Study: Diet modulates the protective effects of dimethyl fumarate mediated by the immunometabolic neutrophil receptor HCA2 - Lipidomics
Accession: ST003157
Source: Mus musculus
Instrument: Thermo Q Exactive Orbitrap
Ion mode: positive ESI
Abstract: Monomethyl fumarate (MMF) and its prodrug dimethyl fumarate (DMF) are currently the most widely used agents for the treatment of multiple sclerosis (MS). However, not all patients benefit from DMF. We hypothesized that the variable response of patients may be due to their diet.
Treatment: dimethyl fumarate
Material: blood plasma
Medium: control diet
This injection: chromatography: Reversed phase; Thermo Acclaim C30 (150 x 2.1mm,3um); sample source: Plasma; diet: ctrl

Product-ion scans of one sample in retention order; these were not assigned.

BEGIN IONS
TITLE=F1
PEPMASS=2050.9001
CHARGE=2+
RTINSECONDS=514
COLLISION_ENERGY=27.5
645.488 100
769.481 69
828.555 65
671.502 30
829.558 24
646.492 22
854.575 19
770.485 19
795.495 17
623.506 9
855.574 9
672.511 8
701.558 6
624.514 4
END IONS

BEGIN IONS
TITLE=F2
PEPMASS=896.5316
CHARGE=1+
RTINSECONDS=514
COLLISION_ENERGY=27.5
645.487 100
146.982 42
91.952 34
769.483 30
86.097 28
828.548 10
623.505 10
507.878 5
END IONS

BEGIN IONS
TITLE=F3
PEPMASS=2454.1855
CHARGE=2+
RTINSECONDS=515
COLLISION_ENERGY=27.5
645.488 100
828.555 76
769.480 72
854.567 28
829.560 24
770.489 24
646.492 23
671.504 22
1493.956 13
2515.749 12
2686.299 12
827.507 11
2013.537 11
END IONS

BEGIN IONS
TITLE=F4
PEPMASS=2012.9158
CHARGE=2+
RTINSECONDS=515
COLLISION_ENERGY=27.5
645.489 100
671.504 76
828.553 66
769.482 60
854.568 53
725.560 46
795.492 44
666.490 40
646.495 32
542.497 28
855.579 26
672.512 23
770.488 19
829.559 19
701.558 18
667.494 17
577.569 16
796.511 15
647.499 11
526.927 9
347.222 8
END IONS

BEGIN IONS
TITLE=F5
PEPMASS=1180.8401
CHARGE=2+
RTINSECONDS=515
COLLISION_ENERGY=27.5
645.486 100
542.491 78
666.484 75
646.492 59
769.481 48
667.486 40
770.484 37
543.496 36
828.559 30
725.563 29
829.564 21
726.570 17
2247.334 11
993.567 11
727.564 10
546.967 10
580.415 9
1252.443 9
327.905 8
444.792 8
420.660 7
172.058 6
212.408 6
231.973 6
164.600 6
181.914 5
172.869 5
182.101 5
END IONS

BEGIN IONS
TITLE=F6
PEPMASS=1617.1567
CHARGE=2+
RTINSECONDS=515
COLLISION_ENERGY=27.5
645.491 100
769.483 95
828.558 79
666.485 64
646.494 45
829.553 40
577.567 38
701.558 37
2492.788 36
549.720 27
596.507 27
235.317 20
END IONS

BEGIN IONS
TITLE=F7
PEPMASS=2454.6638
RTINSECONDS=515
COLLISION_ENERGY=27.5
645.489 100
769.478 51
646.491 43
828.550 37
671.507 25
829.576 17
770.489 16
184.073 15
577.562 14
854.579 13
795.493 12
2310.663 11
623.508 11
1375.000 11
672.513 10
198.090 10
1598.631 9
767.444 9
760.877 9
425.867 8
375.384 7
282.454 6
176.545 6
211.140 5
END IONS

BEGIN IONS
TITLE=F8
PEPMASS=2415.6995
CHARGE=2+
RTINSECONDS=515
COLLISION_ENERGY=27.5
645.485 100
828.552 94
854.575 67
769.481 51
671.506 42
725.567 35
829.559 32
666.486 30
3004.454 28
770.491 28
767.426 26
701.560 24
795.507 24
646.496 23
1427.441 23
855.580 23
542.497 21
578.582 20
351.192 20
673.463 20
457.140 17
335.816 17
END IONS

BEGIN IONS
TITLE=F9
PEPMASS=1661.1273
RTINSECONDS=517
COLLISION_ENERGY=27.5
671.503 100
645.487 93
672.507 55
646.490 50
146.982 40
795.495 33
769.478 27
796.499 21
770.482 19
828.557 16
854.568 15
855.576 12
829.556 12
623.505 9
198.090 9
649.521 7
513.240 7
624.511 5
577.568 5
701.562 5
650.519 4
END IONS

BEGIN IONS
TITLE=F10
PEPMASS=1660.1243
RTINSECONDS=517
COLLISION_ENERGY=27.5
671.503 100
645.487 89
795.496 33
146.982 32
769.478 30
854.571 19
828.554 19
623.503 11
649.520 8
198.089 6
577.564 6
END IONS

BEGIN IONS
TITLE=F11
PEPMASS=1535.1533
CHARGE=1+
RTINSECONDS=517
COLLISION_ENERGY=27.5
184.074 100
END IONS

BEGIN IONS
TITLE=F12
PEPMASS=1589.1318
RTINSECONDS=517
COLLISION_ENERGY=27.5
184.074 100
645.492 8
185.077 5
END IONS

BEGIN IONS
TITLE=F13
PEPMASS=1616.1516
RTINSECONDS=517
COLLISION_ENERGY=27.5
184.074 100
185.077 13
645.493 8
577.563 6
671.503 6
186.078 5
125.000 4
END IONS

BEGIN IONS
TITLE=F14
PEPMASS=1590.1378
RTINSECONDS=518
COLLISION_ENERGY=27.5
184.074 100
645.488 11
185.078 9
646.493 8
828.553 6
577.568 5
146.981 5
1048.929 5
701.559 5
END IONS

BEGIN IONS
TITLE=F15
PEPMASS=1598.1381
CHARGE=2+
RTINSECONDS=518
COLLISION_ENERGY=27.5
645.489 100
828.561 56
671.505 55
769.483 55
701.562 52
577.562 49
792.586 35
760.627 33
646.494 31
829.563 30
2112.960 25
543.500 22
410.282 17
233.384 14
END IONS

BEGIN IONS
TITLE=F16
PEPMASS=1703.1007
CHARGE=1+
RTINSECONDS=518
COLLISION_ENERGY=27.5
645.485 100
646.493 54
769.481 52
828.560 35
146.982 30
671.505 29
701.562 26
770.490 26
623.516 18
578.562 16
377.912 15
755.223 14
188.857 10
END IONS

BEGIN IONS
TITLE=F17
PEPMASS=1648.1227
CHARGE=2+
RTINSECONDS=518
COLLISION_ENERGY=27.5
645.487 100
828.557 60
769.480 57
646.493 47
671.505 46
701.556 40
795.495 35
829.549 28
770.482 27
672.509 25
760.631 25
854.574 24
577.563 16
855.568 12
761.646 11
623.504 11
796.508 11
2000.212 8
525.243 7
645.587 7
380.078 6
386.476 5
271.711 5
251.785 5
END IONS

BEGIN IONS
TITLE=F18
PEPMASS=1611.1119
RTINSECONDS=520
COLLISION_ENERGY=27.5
184.074 100
645.487 59
146.982 45
646.495 44
621.491 38
671.511 30
577.564 25
769.481 19
622.495 17
1411.223 17
672.506 16
828.541 15
1561.636 14
1132.768 13
1238.768 12
280.214 12
357.210 11
745.483 11
239.650 10
430.614 10
275.898 10
452.220 10
218.389 9
211.479 8
153.033 8
152.364 7
146.992 7
END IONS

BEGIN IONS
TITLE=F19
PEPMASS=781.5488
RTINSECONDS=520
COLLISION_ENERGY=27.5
184.074 100
185.077 9
91.949 6
86.097 5
END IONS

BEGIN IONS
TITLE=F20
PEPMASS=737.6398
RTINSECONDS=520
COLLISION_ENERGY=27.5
184.074 100
END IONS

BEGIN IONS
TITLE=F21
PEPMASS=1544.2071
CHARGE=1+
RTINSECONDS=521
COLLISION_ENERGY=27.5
184.074 100
185.077 6
END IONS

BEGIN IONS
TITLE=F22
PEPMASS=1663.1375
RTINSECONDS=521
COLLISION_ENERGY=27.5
646.493 100
645.490 95
671.505 95
672.509 90
673.514 76
647.497 75
146.982 71
184.073 69
577.566 44
702.560 37
770.486 35
1087.880 32
685.298 31
1054.956 27
481.511 25
1130.966 25
447.255 25
266.119 20
254.506 20
121.373 16
114.509 14
END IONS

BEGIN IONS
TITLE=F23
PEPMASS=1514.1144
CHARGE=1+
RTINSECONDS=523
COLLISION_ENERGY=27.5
184.074 100
END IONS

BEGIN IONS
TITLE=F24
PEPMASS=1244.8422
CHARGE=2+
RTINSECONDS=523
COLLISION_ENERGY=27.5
1524.069 100
645.496 92
392.675 77
354.555 61
275.013 54
END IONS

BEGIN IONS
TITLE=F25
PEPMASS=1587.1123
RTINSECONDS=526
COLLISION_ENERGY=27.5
621.487 100
622.491 56
745.480 37
146.982 30
804.554 26
746.483 20
805.557 15
599.506 8
313.274 8
184.074 7
198.090 6
600.509 5
END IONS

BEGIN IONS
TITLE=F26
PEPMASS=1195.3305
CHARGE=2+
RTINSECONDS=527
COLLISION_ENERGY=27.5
621.488 100
804.554 48
745.481 45
622.491 27
805.555 15
746.485 15
599.506 8
313.274 5
END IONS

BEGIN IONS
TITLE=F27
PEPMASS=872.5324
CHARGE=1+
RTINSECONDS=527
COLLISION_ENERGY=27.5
621.489 100
146.982 44
745.473 30
91.948 23
91.954 23
86.097 23
804.552 16
696.709 12
697.092 12
250.162 12
424.352 12
509.865 12
111.944 11
181.951 10
END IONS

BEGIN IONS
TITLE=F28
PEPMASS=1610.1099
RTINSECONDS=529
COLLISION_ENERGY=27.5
184.074 100
621.484 50
406.216 39
961.012 38
653.126 37
435.570 33
446.042 31
411.752 29
418.874 29
268.780 29
261.361 28
206.558 25
196.104 25
186.970 24
185.078 23
147.699 21
146.982 21
END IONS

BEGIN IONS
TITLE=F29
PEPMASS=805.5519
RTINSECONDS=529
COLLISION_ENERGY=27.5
622.491 100
146.982 92
86.097 41
184.074 21
621.489 13
746.486 12
600.508 12
91.955 7
91.948 7
313.275 7
87.100 5
147.986 5
END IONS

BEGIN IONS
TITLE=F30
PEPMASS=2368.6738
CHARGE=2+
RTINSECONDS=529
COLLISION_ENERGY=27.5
804.554 100
621.487 88
745.480 69
805.557 24
622.491 20
746.484 13
1586.112 10
599.506 8
1587.120 4
796.591 4
END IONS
